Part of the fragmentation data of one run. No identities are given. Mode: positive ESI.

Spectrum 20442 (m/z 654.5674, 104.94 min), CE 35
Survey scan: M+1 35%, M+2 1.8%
550.538/1.000 355.235/0.719 356.331/0.449 549.512/0.417 384.445/0.268 638.443/0.252 383.301/0.222 382.357/0.219 381.397/0.187 410.473/0.179
637.300/0.139 411.340/0.040 595.570/0.032 412.323/0.031 201.118/0.023

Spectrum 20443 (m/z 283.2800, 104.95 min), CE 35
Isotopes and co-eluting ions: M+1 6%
266.232/1.000 248.298/0.772 265.206/0.473 247.297/0.333 163.096/0.051 213.019/0.044 142.040/0.033 149.095/0.033 135.119/0.031 178.118/0.031
227.137/0.031 150.157/0.030 166.137/0.030 169.900/0.029 185.193/0.028 177.140/0.026 167.061/0.026 184.049/0.025 125.082/0.024 164.141/0.021
192.149/0.021

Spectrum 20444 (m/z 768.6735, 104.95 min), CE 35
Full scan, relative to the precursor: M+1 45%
620.691/1.000 751.451/0.979 576.641/0.648 736.107/0.643 477.289/0.595 509.366/0.565 609.350/0.525 725.903/0.461 655.190/0.443 750.765/0.385
252.741/0.353 649.855/0.344 564.584/0.288 593.725/0.244 563.495/0.222 752.496/0.204 729.473/0.161 709.969/0.159

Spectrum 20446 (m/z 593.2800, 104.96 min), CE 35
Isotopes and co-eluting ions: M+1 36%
533.375/1.000 534.391/0.280 565.369/0.041 575.358/0.032 561.267/0.021 564.366/0.021

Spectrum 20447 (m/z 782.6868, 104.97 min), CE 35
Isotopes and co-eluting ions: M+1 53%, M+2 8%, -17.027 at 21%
516.377/1.000 527.406/0.895 735.620/0.618 723.671/0.440 709.932/0.421 679.371/0.406 537.595/0.368 722.448/0.366 747.618/0.365 764.641/0.342
551.607/0.314 501.421/0.272 611.362/0.269 578.978/0.227 623.924/0.222 423.379/0.222 639.579/0.189 712.418/0.174 313.217/0.173 288.168/0.172
573.259/0.155 312.193/0.133 563.748/0.122 696.956/0.116 507.545/0.102 526.611/0.096 649.637/0.088 675.792/0.082

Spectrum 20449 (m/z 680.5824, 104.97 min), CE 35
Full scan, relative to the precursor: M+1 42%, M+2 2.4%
383.360/1.000 549.612/0.742 576.522/0.422 409.326/0.359 437.465/0.293 384.397/0.257 382.445/0.257 408.335/0.206 664.636/0.202 411.485/0.190
577.522/0.186 381.250/0.184 665.608/0.169 521.554/0.156 407.348/0.136 465.448/0.112 537.547/0.112 493.480/0.094 439.410/0.086 548.935/0.081
509.519/0.079 510.578/0.060 412.453/0.058 436.668/0.053 385.332/0.047 523.510/0.046 547.744/0.036 430.484/0.031 538.552/0.030 495.589/0.029
611.608/0.028 646.391/0.024 262.982/0.023 575.551/0.023 494.603/0.022 457.495/0.021

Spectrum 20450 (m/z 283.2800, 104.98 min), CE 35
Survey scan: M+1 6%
265.210/1.000 266.331/0.864 247.277/0.660 248.232/0.619 163.041/0.074 226.207/0.051 149.079/0.050 135.157/0.047 198.179/0.047 191.154/0.043
177.177/0.042 184.155/0.040 111.102/0.039 167.103/0.038 178.146/0.033 151.151/0.030 125.113/0.029 213.215/0.028 212.080/0.028 137.021/0.026
142.155/0.026 139.162/0.026 128.131/0.025 109.028/0.024 120.942/0.024 181.148/0.023 153.130/0.023 156.189/0.022 123.059/0.022 195.086/0.021
192.202/0.020 97.016/0.020

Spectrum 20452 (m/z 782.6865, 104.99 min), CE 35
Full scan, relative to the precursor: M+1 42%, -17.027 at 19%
733.837/1.000 467.515/0.911 764.362/0.666 698.935/0.616 451.373/0.603 523.618/0.553 508.670/0.514 423.490/0.460 479.485/0.459 509.597/0.459
528.692/0.458 606.594/0.436 411.674/0.396 563.470/0.389 604.409/0.378 627.316/0.378 589.817/0.331 593.471/0.330 620.245/0.315 549.155/0.296
645.590/0.272 527.523/0.267 484.656/0.257 663.799/0.246 601.688/0.243 696.641/0.234 536.695/0.231 434.654/0.223 583.414/0.214 684.593/0.200
635.763/0.194 437.420/0.188 510.272/0.185 669.195/0.183 547.665/0.167 551.897/0.163

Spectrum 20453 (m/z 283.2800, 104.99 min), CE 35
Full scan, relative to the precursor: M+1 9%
266.214/1.000 248.305/0.662 265.167/0.124 185.053/0.041 150.089/0.034 178.177/0.034 170.173/0.029 192.171/0.024 151.986/0.023 164.194/0.021
128.097/0.021

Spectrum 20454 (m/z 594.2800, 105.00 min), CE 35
533.386/1.000 576.671/0.507 534.412/0.391 535.492/0.102 330.334/0.052 565.400/0.043 575.457/0.024 564.428/0.023

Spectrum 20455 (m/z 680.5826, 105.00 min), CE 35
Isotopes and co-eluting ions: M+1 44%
383.322/1.000 549.523/0.785 437.490/0.356 576.550/0.311 409.389/0.292 577.525/0.283 384.450/0.280 665.500/0.271 521.503/0.228 411.463/0.197
664.305/0.149 382.356/0.133 465.396/0.117 410.470/0.099 436.883/0.093 381.253/0.089 509.490/0.088 439.496/0.076 538.563/0.056 537.570/0.053
575.461/0.049 555.661/0.046 407.379/0.044 493.654/0.031 526.921/0.029 510.384/0.027 371.074/0.026 495.733/0.024 578.170/0.023 442.853/0.021
596.238/0.021 430.410/0.020

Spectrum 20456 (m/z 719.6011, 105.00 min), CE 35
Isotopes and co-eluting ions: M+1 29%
575.602/1.000 383.382/0.290 593.332/0.153 631.506/0.061 613.668/0.059 577.567/0.059 401.103/0.050 578.485/0.030

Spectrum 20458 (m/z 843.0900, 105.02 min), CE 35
652.387/1.000 477.458/0.994 825.129/0.898 559.582/0.764 526.124/0.730 320.387/0.674 591.583/0.410 548.352/0.325

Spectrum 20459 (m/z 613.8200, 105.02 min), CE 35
498.302/1.000 481.602/0.802 441.142/0.749

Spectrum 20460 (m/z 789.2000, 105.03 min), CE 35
683.896/1.000 742.037/0.808 723.667/0.778 753.421/0.362 685.684/0.342 532.278/0.334 770.641/0.223

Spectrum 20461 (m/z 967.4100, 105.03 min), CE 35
386.234/1.000 947.893/0.724 855.684/0.693 871.550/0.561 658.274/0.529 727.450/0.370 763.073/0.310 798.498/0.204

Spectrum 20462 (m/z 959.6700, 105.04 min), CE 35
603.855/1.000

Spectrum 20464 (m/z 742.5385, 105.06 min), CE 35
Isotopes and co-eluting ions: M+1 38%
601.653/1.000 601.033/0.081

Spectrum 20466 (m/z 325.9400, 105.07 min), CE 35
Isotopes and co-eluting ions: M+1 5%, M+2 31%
269.269/1.000 284.929/0.554 268.143/0.433 316.863/0.200 270.182/0.136 302.356/0.035

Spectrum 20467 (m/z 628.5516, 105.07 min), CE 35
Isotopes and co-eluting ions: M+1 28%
523.527/1.000 355.416/0.619 383.419/0.542 475.182/0.128 327.182/0.086 411.310/0.071 586.864/0.067 551.065/0.064 609.980/0.058 602.987/0.051
488.050/0.040 529.040/0.031 604.771/0.026 589.461/0.024 239.173/0.022 619.212/0.021

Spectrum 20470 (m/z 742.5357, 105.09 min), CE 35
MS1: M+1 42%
601.538/1.000

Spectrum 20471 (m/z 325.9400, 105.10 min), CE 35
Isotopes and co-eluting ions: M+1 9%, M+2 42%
269.174/1.000 268.193/0.280 284.878/0.242 270.250/0.101 302.990/0.061 316.716/0.049 298.125/0.038 283.116/0.030 304.835/0.027 233.191/0.024
303.900/0.023 213.167/0.022

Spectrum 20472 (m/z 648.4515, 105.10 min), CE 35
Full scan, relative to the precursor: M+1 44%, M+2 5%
630.154/1.000 606.956/0.588 627.886/0.528 593.326/0.452 602.341/0.451 559.436/0.421 531.808/0.406 588.931/0.302 356.084/0.279 625.845/0.270
631.195/0.207 648.457/0.205 632.016/0.183 349.042/0.183 624.122/0.178 612.544/0.178 607.601/0.174 430.315/0.172 626.589/0.161 346.291/0.156
610.488/0.151 312.081/0.135 604.400/0.135 558.235/0.129 508.873/0.129 624.974/0.122 583.836/0.111 184.052/0.103 632.922/0.090 605.569/0.089
614.686/0.088 514.240/0.081 561.131/0.073 620.793/0.069 563.877/0.067

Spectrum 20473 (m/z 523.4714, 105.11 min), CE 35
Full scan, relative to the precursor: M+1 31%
481.842/1.000 239.071/0.896 211.021/0.757 510.256/0.641 480.119/0.329 418.392/0.314 164.979/0.306 499.167/0.252 502.426/0.244 507.718/0.243
513.679/0.229 440.357/0.204 493.108/0.201 417.026/0.183 394.356/0.178 505.253/0.173 183.115/0.168 511.802/0.167 435.765/0.159 489.434/0.124
501.777/0.124 295.178/0.123 478.196/0.122 487.994/0.117 346.140/0.116 482.664/0.110 438.175/0.109 267.204/0.097 179.217/0.094 425.882/0.092
505.870/0.068 220.915/0.056 450.237/0.055 383.135/0.049 167.126/0.046 434.934/0.039

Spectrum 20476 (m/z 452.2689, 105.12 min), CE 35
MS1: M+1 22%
361.851/1.000 410.939/0.610 406.846/0.454 405.835/0.224 415.047/0.185 378.111/0.168 411.992/0.161 437.976/0.159 394.066/0.132 443.464/0.125
408.085/0.114 423.927/0.106 421.363/0.104 413.113/0.102 362.892/0.085 415.910/0.083 442.736/0.083 428.297/0.082 432.253/0.073 414.289/0.072
318.225/0.061 389.724/0.060 234.084/0.049 395.787/0.047 322.757/0.044 364.866/0.043 353.255/0.040 228.181/0.036 440.795/0.034 396.698/0.031
283.356/0.031 294.039/0.031 337.315/0.030 404.106/0.021 372.830/0.020

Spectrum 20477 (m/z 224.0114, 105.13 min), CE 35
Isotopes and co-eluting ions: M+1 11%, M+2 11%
182.945/1.000 203.347/0.068 200.792/0.056

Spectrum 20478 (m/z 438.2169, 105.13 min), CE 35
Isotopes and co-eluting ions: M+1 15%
417.780/1.000 393.684/0.322 416.005/0.309 366.864/0.263 401.844/0.261 266.278/0.202 349.683/0.201 423.804/0.172 411.783/0.163 396.742/0.162
419.976/0.158 372.219/0.153 355.063/0.126 394.297/0.088 420.797/0.066 397.889/0.061 368.222/0.061 427.834/0.053 336.377/0.044 433.850/0.042
203.821/0.042 265.167/0.042 418.431/0.033 409.737/0.028 256.031/0.024

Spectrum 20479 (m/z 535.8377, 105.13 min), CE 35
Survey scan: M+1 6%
506.006/1.000 494.811/0.735 491.895/0.455 512.479/0.447 514.919/0.371 495.661/0.343 424.032/0.331 499.035/0.250 356.374/0.222 488.729/0.192
446.754/0.166 526.199/0.163 493.959/0.158 489.883/0.127 395.860/0.115 514.229/0.099 504.005/0.079 445.724/0.073 508.154/0.072 197.090/0.071
312.109/0.066 522.289/0.062 508.766/0.055 517.532/0.051 452.145/0.048 266.137/0.047 422.087/0.047 141.929/0.043 436.026/0.040 285.242/0.040

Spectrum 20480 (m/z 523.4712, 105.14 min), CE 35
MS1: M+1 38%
481.658/1.000 211.086/0.335 239.092/0.208 501.919/0.119 478.916/0.113 499.577/0.113 435.142/0.073 435.883/0.072 183.002/0.064 509.403/0.064
482.878/0.062 498.911/0.060 507.868/0.056 505.405/0.050 479.865/0.048 437.364/0.045 496.495/0.045 502.819/0.042 165.085/0.041 193.021/0.040
517.136/0.032 494.652/0.028 508.567/0.025 221.127/0.025 490.875/0.024 513.767/0.023 478.125/0.023 433.698/0.022 395.266/0.020

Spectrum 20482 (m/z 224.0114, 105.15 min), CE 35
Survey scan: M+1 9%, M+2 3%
182.941/1.000 203.320/0.092 200.749/0.056 212.362/0.026

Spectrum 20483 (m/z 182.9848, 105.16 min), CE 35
141.830/1.000

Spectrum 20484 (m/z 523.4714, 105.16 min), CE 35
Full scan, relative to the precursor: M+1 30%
481.690/1.000 211.073/0.367 239.000/0.287 482.816/0.174 478.696/0.136 435.908/0.124 499.116/0.115 504.808/0.049 267.331/0.049 501.930/0.045
507.376/0.044 221.009/0.044 506.007/0.042 490.293/0.038 479.811/0.037 499.950/0.036 510.308/0.035 477.519/0.030 497.994/0.030 494.525/0.029
493.269/0.029 398.868/0.026 519.376/0.024 179.003/0.022 509.578/0.020

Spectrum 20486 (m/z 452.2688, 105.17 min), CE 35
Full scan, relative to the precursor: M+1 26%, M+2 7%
362.002/1.000 437.940/0.588 411.927/0.549 406.848/0.336 431.041/0.326 411.082/0.306 410.352/0.232 415.304/0.217 431.889/0.214 394.172/0.170
434.487/0.161 389.892/0.126 362.713/0.118 433.373/0.115 439.184/0.103 364.293/0.089 405.784/0.083 368.446/0.080 271.093/0.078 429.919/0.075
380.824/0.071 346.048/0.065 408.881/0.062 407.993/0.052 428.756/0.051 403.265/0.046 423.855/0.044 404.914/0.029 424.813/0.028 379.463/0.023

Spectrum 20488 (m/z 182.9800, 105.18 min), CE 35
141.834/1.000 159.665/0.022

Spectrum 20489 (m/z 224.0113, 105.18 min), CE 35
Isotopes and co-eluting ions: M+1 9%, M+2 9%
182.969/1.000 200.907/0.053

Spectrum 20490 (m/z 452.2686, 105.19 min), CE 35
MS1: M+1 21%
431.674/1.000 361.822/0.650 411.094/0.429 406.340/0.357 426.084/0.299 363.182/0.293 389.852/0.261 377.986/0.218 442.125/0.187 434.122/0.181
364.207/0.180 411.837/0.171 436.176/0.159 409.793/0.092 436.909/0.085 433.325/0.076 442.783/0.071 405.291/0.051 429.678/0.049 390.839/0.043

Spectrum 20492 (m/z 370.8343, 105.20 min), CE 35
329.903/1.000 347.693/0.272 349.898/0.026

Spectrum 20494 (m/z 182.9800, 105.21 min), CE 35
141.857/1.000 159.758/0.022

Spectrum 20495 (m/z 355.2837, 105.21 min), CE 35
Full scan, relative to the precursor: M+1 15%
313.795/1.000 211.072/0.319 334.230/0.117 331.787/0.111 314.789/0.094 137.111/0.062 109.026/0.051 341.027/0.046 123.042/0.045 110.992/0.044
343.135/0.039 336.982/0.036 183.121/0.034 334.969/0.032 332.777/0.024 346.268/0.022

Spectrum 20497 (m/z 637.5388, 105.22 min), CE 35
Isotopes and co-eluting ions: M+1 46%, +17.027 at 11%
355.270/1.000 409.215/0.697 549.659/0.587 619.570/0.386 381.451/0.356 595.946/0.237 615.237/0.209 607.272/0.160 580.799/0.156 383.294/0.141
329.390/0.102 409.987/0.099 616.458/0.078 353.394/0.065 493.677/0.064 596.966/0.058

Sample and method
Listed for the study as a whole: food metagenome, blank sample
Mass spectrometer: LTQ-FT (Thermo Fisher Scientific)
This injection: organism: food metagenome; food: Cheeses (processed)
Project: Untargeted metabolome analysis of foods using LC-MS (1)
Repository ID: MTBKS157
